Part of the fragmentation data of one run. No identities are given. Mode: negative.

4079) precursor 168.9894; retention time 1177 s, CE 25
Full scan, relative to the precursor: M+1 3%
168.989[1.000], 156.043[0.021], 87.892[0.022], 61.003[0.025], 56.937[0.023]

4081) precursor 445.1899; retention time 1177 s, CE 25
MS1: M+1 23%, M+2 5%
445.192[0.015], 408.137[0.010], 400.845[0.011], 382.384[0.012], 328.211[0.012],
298.191[0.011], 214.921[0.011], 202.888[0.016], 202.119[0.016], 202.108[0.048],
202.101[0.102], 202.079[1.000], 202.044[0.061], 201.071[0.014], 96.960[0.039]

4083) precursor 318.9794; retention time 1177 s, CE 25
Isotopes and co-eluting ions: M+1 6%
318.980[0.896], 202.888[0.013], 202.107[0.030], 202.101[0.073], 202.079[0.585],
169.993[0.013], 168.989[1.000], 118.992[0.393]

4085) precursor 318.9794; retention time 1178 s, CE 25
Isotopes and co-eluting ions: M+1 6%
318.980[0.583], 237.757[0.013], 202.886[0.039], 202.113[0.017], 202.108[0.058],
202.101[0.105], 202.079[0.915], 169.993[0.061], 168.989[1.000], 150.952[0.011],
150.945[0.011], 150.936[0.019], 150.913[0.014], 119.996[0.018], 118.992[0.415],
92.939[0.012], 85.007[0.011]

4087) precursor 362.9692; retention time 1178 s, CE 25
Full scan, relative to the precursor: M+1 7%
319.983[0.033], 319.002[0.020], 318.980[0.604], 318.958[0.016], 297.926[0.014],
202.889[0.016], 202.107[0.055], 202.101[0.107], 202.079[1.000], 202.038[0.033],
186.852[0.013], 169.993[0.016], 168.989[0.683], 167.063[0.013], 158.939[0.012],
118.992[0.195], 98.012[0.014], 94.879[0.014]

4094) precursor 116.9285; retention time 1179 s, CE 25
116.928[1.000], 106.111[0.008], 104.963[0.007], 99.925[0.477], 99.008[0.020],
73.029[0.122], 58.901[0.008]

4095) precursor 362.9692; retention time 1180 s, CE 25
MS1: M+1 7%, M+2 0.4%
321.238[0.012], 319.984[0.030], 318.980[0.353], 202.888[0.029], 202.107[0.053],
202.101[0.117], 202.079[1.000], 170.223[0.013], 169.993[0.018], 168.989[0.434],
150.943[0.014], 150.937[0.019], 138.862[0.011], 118.992[0.147], 64.911[0.012]

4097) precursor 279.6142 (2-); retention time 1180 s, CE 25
479.841[0.014], 462.268[0.015], 407.854[0.010], 279.614[0.167], 269.140[0.012],
231.822[0.011], 224.046[0.011], 206.631[0.010], 202.120[0.020], 202.107[0.043],
202.101[0.108], 202.079[1.000], 202.043[0.075], 202.032[0.025], 201.980[0.014],
173.551[0.021], 163.964[0.012], 129.845[0.011], 125.366[0.011], 109.012[0.011],
96.960[0.024], 76.329[0.011], 75.981[0.010]

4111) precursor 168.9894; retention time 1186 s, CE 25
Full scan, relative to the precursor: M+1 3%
168.989[1.000], 141.709[0.018], 129.269[0.018], 109.838[0.019], 105.336[0.018],
100.438[0.018], 80.824[0.018]

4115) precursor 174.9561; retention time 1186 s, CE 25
150.950[0.192], 150.942[0.351], 150.934[0.316], 150.925[0.155], 146.961[1.000],
118.966[0.648], 98.033[0.152], 88.915[0.143], 80.042[0.142], 56.942[0.151]

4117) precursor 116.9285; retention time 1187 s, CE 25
116.928[1.000], 99.925[0.509], 99.009[0.013], 96.023[0.008], 95.971[0.009],
73.029[0.154], 71.050[0.009]

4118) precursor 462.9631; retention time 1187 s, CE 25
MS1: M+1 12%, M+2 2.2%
218.986[0.028], 215.091[0.013], 202.889[0.025], 202.107[0.051], 202.101[0.098],
202.079[1.000], 202.043[0.053], 201.071[0.013], 168.989[0.036], 150.939[0.019]

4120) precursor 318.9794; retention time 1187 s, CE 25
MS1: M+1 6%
318.980[0.939], 202.888[0.020], 202.120[0.013], 202.108[0.031], 202.101[0.047],
202.079[0.488], 169.993[0.018], 168.989[1.000], 118.992[0.371]

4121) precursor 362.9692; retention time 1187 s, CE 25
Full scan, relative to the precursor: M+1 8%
319.983[0.059], 318.980[0.462], 202.889[0.020], 202.120[0.023], 202.107[0.060],
202.101[0.117], 202.079[1.000], 189.893[0.012], 169.993[0.013], 168.989[0.466],
143.068[0.013], 118.992[0.148], 102.101[0.014], 69.928[0.010]

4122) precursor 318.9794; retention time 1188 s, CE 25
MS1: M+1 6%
318.980[0.775], 202.108[0.057], 202.101[0.114], 202.079[0.977], 169.993[0.049],
168.989[1.000], 150.935[0.015], 119.995[0.016], 118.992[0.416], 85.993[0.011],
78.043[0.012], 71.956[0.012]

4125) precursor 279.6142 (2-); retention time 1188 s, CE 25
339.779[0.011], 294.578[0.011], 290.381[0.010], 279.614[0.181], 263.513[0.011],
235.060[0.010], 211.894[0.010], 208.668[0.011], 202.888[0.016], 202.195[0.010],
202.120[0.016], 202.107[0.041], 202.101[0.113], 202.079[1.000], 202.050[0.066],
202.044[0.081], 201.274[0.015], 201.071[0.020], 150.939[0.024], 96.960[0.027]

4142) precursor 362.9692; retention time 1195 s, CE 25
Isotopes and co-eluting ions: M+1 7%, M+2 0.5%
319.983[0.040], 319.002[0.018], 318.980[0.655], 202.888[0.045], 202.114[0.057],
202.107[0.044], 202.101[0.118], 202.079[1.000], 202.050[0.077], 168.989[0.665],
164.185[0.014], 118.992[0.161]

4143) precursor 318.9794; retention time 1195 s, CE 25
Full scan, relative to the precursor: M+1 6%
318.980[0.749], 202.114[0.018], 202.108[0.022], 202.101[0.052], 202.079[0.524],
169.993[0.014], 168.989[1.000], 118.992[0.387]

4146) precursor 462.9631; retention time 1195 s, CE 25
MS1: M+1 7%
434.209[0.015], 335.067[0.013], 286.123[0.013], 218.986[0.031], 202.888[0.021],
202.114[0.032], 202.101[0.110], 202.079[1.000], 179.146[0.014], 168.989[0.034],
82.991[0.010]

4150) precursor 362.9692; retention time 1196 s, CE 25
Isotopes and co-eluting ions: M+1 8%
319.983[0.033], 318.980[0.369], 218.001[0.011], 210.100[0.013], 202.887[0.017],
202.114[0.039], 202.107[0.049], 202.101[0.117], 202.079[1.000], 201.962[0.016],
169.993[0.022], 168.989[0.499], 136.914[0.011], 118.992[0.147], 68.096[0.012]

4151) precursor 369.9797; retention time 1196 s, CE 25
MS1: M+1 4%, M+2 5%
354.064[0.013], 311.975[0.021], 282.948[0.032], 218.986[0.049], 202.887[0.036],
202.114[0.039], 202.101[0.097], 202.079[1.000], 202.042[0.018], 202.038[0.038],
201.071[0.012], 163.797[0.011], 150.954[0.015], 150.939[0.020], 82.960[0.016]

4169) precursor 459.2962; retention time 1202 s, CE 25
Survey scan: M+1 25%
459.297[0.095], 451.803[0.013], 293.138[0.011], 276.285[0.011], 239.745[0.012],
202.113[0.033], 202.107[0.040], 202.101[0.103], 202.079[1.000], 202.038[0.030],
201.071[0.014], 113.024[0.015], 84.899[0.010], 79.020[0.011], 75.008[0.021]

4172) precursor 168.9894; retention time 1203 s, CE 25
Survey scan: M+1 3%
168.989[1.000], 122.994[0.012], 107.081[0.014], 93.090[0.011], 79.011[0.013]

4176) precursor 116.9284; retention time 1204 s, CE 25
116.928[1.000], 99.925[0.473], 99.008[0.019], 73.029[0.153], 71.923[0.009],
59.081[0.008]

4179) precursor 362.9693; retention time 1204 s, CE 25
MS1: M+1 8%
326.324[0.013], 319.983[0.053], 318.980[0.477], 202.887[0.030], 202.114[0.024],
202.107[0.067], 202.101[0.102], 202.079[1.000], 170.897[0.014], 169.993[0.014],
168.989[0.521], 124.963[0.012], 118.992[0.167], 107.869[0.014]

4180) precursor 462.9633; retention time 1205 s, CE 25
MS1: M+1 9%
441.846[0.012], 418.974[0.041], 387.029[0.011], 257.288[0.011], 231.255[0.012],
218.987[0.024], 202.889[0.024], 202.114[0.034], 202.101[0.095], 202.079[1.000],
202.050[0.100], 168.989[0.029]

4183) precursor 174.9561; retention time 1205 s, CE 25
150.102[0.150], 146.961[1.000], 118.966[0.718], 96.992[0.143], 63.949[0.165],
57.962[0.147]

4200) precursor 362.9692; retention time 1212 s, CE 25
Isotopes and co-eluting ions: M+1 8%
319.983[0.032], 318.980[0.597], 221.199[0.012], 221.183[0.012], 202.888[0.020],
202.119[0.025], 202.114[0.018], 202.107[0.057], 202.101[0.089], 202.079[1.000],
201.070[0.017], 169.993[0.014], 168.989[0.670], 128.945[0.013], 118.992[0.204]

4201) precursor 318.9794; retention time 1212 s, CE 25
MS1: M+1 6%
318.980[0.818], 202.888[0.021], 202.114[0.016], 202.101[0.069], 202.079[0.562],
202.050[0.032], 202.045[0.014], 201.071[0.014], 169.993[0.023], 168.989[1.000],
118.992[0.400]

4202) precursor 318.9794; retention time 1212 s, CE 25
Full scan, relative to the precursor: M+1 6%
318.980[0.654], 250.852[0.010], 202.119[0.014], 202.114[0.019], 202.107[0.051],
202.101[0.098], 202.079[0.888], 202.050[0.031], 201.071[0.012], 169.993[0.056],
169.905[0.010], 168.989[1.000], 150.970[0.011], 150.961[0.017], 150.946[0.011],
150.939[0.023], 148.107[0.011], 119.996[0.024], 118.992[0.456], 83.970[0.012]

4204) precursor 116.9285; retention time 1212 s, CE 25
116.928[1.000], 99.925[0.513], 73.029[0.147]

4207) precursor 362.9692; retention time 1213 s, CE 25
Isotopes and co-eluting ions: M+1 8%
352.362[0.012], 319.983[0.040], 318.980[0.390], 213.954[0.011], 202.126[0.016],
202.114[0.023], 202.107[0.056], 202.101[0.112], 202.079[1.000], 201.071[0.015],
169.992[0.020], 168.989[0.506], 118.992[0.155], 62.076[0.013]

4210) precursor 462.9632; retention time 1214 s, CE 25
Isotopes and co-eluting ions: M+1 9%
418.974[0.038], 364.953[0.011], 243.226[0.011], 218.986[0.028], 202.113[0.018],
202.108[0.042], 202.101[0.101], 202.079[1.000], 202.051[0.067], 168.989[0.022],
154.128[0.011], 143.111[0.011], 138.084[0.012], 127.082[0.010]

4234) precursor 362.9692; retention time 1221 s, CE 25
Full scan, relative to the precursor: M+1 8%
342.167[0.013], 319.983[0.025], 318.980[0.497], 318.958[0.019], 202.889[0.015],
202.114[0.042], 202.107[0.049], 202.101[0.120], 202.079[1.000], 169.993[0.016],
168.989[0.667], 168.191[0.011], 118.992[0.227]

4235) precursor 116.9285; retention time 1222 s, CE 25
116.928[1.000], 99.925[0.474], 99.008[0.009], 73.029[0.157]

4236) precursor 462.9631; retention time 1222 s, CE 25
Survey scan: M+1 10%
377.419[0.013], 218.986[0.022], 202.114[0.026], 202.101[0.099], 202.079[1.000],
202.050[0.091], 168.989[0.033], 150.959[0.013], 150.952[0.011], 150.944[0.012],
150.935[0.017]

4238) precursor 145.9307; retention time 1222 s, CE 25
101.060[0.882], 100.933[1.000], 83.050[0.646], 53.919[0.325]

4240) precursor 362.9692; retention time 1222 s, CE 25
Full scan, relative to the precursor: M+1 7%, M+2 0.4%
322.060[0.013], 319.982[0.015], 318.980[0.316], 273.032[0.011], 263.992[0.013],
228.249[0.013], 202.887[0.040], 202.115[0.050], 202.107[0.036], 202.101[0.112],
202.079[1.000], 201.071[0.013], 169.993[0.024], 168.989[0.450], 162.807[0.013],
118.992[0.128], 78.062[0.011], 71.103[0.012]

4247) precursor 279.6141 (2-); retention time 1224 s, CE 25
534.338[0.011], 331.886[0.011], 279.615[0.164], 253.011[0.011], 202.887[0.028],
202.114[0.033], 202.101[0.101], 202.079[1.000], 202.050[0.079], 201.276[0.024],
173.547[0.022], 172.656[0.011], 142.691[0.012], 126.084[0.011], 96.960[0.033]

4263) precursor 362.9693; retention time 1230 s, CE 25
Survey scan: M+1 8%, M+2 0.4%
319.982[0.022], 318.980[0.521], 318.958[0.016], 296.275[0.013], 226.748[0.010],
202.886[0.019], 202.114[0.040], 202.107[0.051], 202.101[0.113], 202.079[1.000],
169.993[0.016], 168.989[0.647], 118.992[0.191], 69.083[0.012], 65.921[0.011],
65.034[0.011]

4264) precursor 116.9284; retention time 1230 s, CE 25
116.928[1.000], 99.925[0.506], 73.029[0.123]

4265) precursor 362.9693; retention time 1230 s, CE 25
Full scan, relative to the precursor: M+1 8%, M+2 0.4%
319.983[0.026], 318.980[0.303], 312.265[0.012], 202.887[0.020], 202.114[0.036],
202.108[0.028], 202.101[0.098], 202.079[1.000], 202.050[0.094], 201.072[0.013],
169.993[0.021], 168.989[0.481], 150.962[0.012], 150.937[0.022], 150.914[0.011],
118.992[0.143], 99.127[0.011], 64.964[0.011]

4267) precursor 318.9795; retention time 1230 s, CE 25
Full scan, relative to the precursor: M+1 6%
318.980[0.796], 202.114[0.017], 202.107[0.032], 202.101[0.064], 202.079[0.562],
169.993[0.015], 168.989[1.000], 118.992[0.424]

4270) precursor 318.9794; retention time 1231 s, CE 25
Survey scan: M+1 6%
318.980[0.581], 202.887[0.033], 202.114[0.046], 202.101[0.118], 202.079[0.963],
169.993[0.048], 168.989[1.000], 119.996[0.020], 118.992[0.385], 107.938[0.012],
100.961[0.013]

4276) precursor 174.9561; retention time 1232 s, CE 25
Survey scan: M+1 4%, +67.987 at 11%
174.956[0.212], 146.961[1.000], 124.104[0.133], 118.966[0.445], 94.878[0.132],
67.922[0.134], 63.081[0.136]

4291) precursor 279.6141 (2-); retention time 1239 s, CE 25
417.527[0.010], 397.098[0.012], 279.615[0.150], 254.144[0.011], 242.709[0.011],
202.888[0.029], 202.108[0.050], 202.101[0.094], 202.079[1.000], 202.043[0.060],
201.275[0.024], 201.071[0.014], 173.548[0.015], 129.583[0.012], 104.084[0.010],
96.960[0.023], 95.426[0.011], 94.703[0.011]

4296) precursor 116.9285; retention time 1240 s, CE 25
116.928[1.000], 99.925[0.480], 99.009[0.008], 98.083[0.007], 94.040[0.007],
73.029[0.105]

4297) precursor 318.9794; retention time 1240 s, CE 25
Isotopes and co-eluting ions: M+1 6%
318.980[0.655], 313.153[0.012], 302.305[0.013], 286.137[0.013], 280.875[0.015],
262.200[0.013], 237.932[0.012], 211.979[0.012], 202.888[0.020], 202.108[0.055],
202.101[0.107], 202.079[0.934], 201.071[0.014], 169.993[0.050], 168.989[1.000],
154.927[0.012], 118.992[0.418]

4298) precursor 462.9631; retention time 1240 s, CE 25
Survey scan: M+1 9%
418.974[0.050], 228.813[0.013], 218.987[0.024], 202.888[0.036], 202.107[0.047],
202.101[0.099], 202.079[1.000], 202.044[0.060], 201.071[0.015], 174.225[0.012],
168.989[0.042], 150.971[0.012], 150.939[0.019], 150.931[0.012], 150.923[0.014]

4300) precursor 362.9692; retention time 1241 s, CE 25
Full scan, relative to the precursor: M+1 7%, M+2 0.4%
319.983[0.056], 319.002[0.016], 318.980[0.535], 202.108[0.059], 202.101[0.104],
202.079[1.000], 202.043[0.045], 201.071[0.016], 169.993[0.021], 168.989[0.513],
118.992[0.169]

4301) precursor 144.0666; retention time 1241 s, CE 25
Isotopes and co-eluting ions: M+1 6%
144.067[1.000], 103.950[0.199], 100.934[0.570]

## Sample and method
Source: Homo sapiens
Instrument: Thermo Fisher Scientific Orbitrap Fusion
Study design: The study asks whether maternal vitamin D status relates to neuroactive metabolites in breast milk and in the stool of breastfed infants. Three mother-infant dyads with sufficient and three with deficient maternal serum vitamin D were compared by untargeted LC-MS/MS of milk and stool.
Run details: clinical group: maternal vitamin D deficient (25-D <20 ng/mL); material: infant stool; extract: methanol; vitamin d status: Low; chromatography: Reversed phase; Phenomenex Luna C18 (100 mm x 1 mm, 3-micron, 100 angstrom Pore)
Study: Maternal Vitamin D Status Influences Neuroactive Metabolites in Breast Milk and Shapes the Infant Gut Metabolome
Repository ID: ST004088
